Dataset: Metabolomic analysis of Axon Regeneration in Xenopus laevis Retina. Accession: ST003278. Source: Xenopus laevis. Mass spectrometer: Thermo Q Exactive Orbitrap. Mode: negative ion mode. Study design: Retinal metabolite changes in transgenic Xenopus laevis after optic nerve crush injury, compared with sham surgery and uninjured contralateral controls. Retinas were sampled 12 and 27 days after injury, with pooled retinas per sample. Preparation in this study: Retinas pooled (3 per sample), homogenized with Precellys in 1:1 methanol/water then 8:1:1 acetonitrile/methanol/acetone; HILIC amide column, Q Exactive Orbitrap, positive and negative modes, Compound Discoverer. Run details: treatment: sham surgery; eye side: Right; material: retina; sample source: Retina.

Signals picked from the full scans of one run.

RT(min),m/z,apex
3.71,328.1282,6.3e4
3.71,164.0041,6.0e4
3.71,172.8672,5.9e4
3.71,191.8547,5.7e4
3.71,194.9882,5.7e4
3.71,172.0923,5.6e4
3.71,228.9940,5.4e4
3.71,300.0972,4.9e4
3.71,298.0967,4.7e4
3.71,191.0000,4.6e4
3.71,437.6879,3.9e4
3.71,469.7129,3.9e4
3.71,182.8962,3.9e4
3.71,105.9593,3.8e4
3.71,270.0655,3.8e4
3.71,467.7161,3.6e4
3.71,172.0809,3.6e4
3.71,159.8445,3.5e4
3.71,321.1031,3.4e4
3.71,226.8015,3.3e4
3.71,471.7102,3.3e4
3.71,392.1929,3.2e4
3.71,249.0995,3.0e4
3.71,220.8141,2.9e4
3.71,172.0798,2.8e4
3.71,214.8797,2.7e4
3.71,172.1476,2.7e4
3.71,135.0190,2.6e4
3.71,445.6759,2.6e4
3.71,287.0782,2.5e4
3.71,239.7604,2.4e4
3.71,243.7554,2.4e4
3.71,159.8780,2.4e4
3.71,209.0615,2.2e4
3.71,126.8800,2.2e4
3.71,218.8170,2.2e4
3.71,199.7996,2.1e4
3.71,158.9778,2.1e4
3.71,141.8672,2.0e4
3.71,219.8552,2.0e4
3.71,177.8441,2.0e4
3.71,236.0808,2.0e4
3.71,171.8704,2.0e4
3.71,145.9409,1.8e4
3.71,222.8298,1.8e4
3.71,238.8583,1.8e4
3.71,146.9075,1.8e4
3.71,208.8265,1.7e4
3.71,164.8992,1.6e4
3.71,423.2077,1.6e4
3.71,161.8750,1.6e4
3.71,131.9893,1.5e4
3.71,128.8771,1.5e4
3.71,211.8056,1.5e4
3.71,87.7148,1.5e4
3.71,87.7171,1.5e4
3.71,213.8026,1.5e4
3.71,264.1357,1.5e4
3.71,210.0711,1.4e4
3.71,87.7159,1.3e4
3.71,337.0816,1.3e4
3.71,117.0196,1.2e4
3.71,245.9888,1.2e4
3.71,131.0353,1.2e4
3.71,161.8491,1.2e4
3.71,194.9239,1.2e4
3.71,248.8871,1.2e4
3.71,251.1152,1.2e4
3.71,158.0716,1.2e4
3.71,115.0026,1.1e4
3.71,465.7191,1.1e4
3.71,248.9733,1.1e4
3.71,135.9119,1.0e4
3.71,135.0749,1.0e4
3.71,163.9074,1.0e4
3.71,138.0188,1.0e4
3.71,91.8755,9.4e3
3.71,411.6532,9.3e3
3.71,116.0244,8.7e3
3.71,405.2050,7.9e3
3.71,452.6801,7.9e3
3.71,413.6503,7.6e3
3.71,335.9988,7.4e3
3.71,423.2234,6.9e3
3.71,87.7122,5.4e3
3.73,635.6521,8.0e3
3.75,170.8702,9.8e4
3.75,180.9725,5.6e4
3.75,197.8026,3.7e4
3.75,231.9317,3.1e4
3.75,107.9927,2.8e4
3.75,300.0315,2.5e4
3.75,210.8236,1.4e4
3.75,302.0287,1.3e4
3.75,140.9119,1.2e4
3.75,257.0469,1.1e4
3.75,119.9460,9.6e3
3.75,156.8725,6.0e3
3.76,180.8991,1.0e5
3.76,236.0870,8.4e4
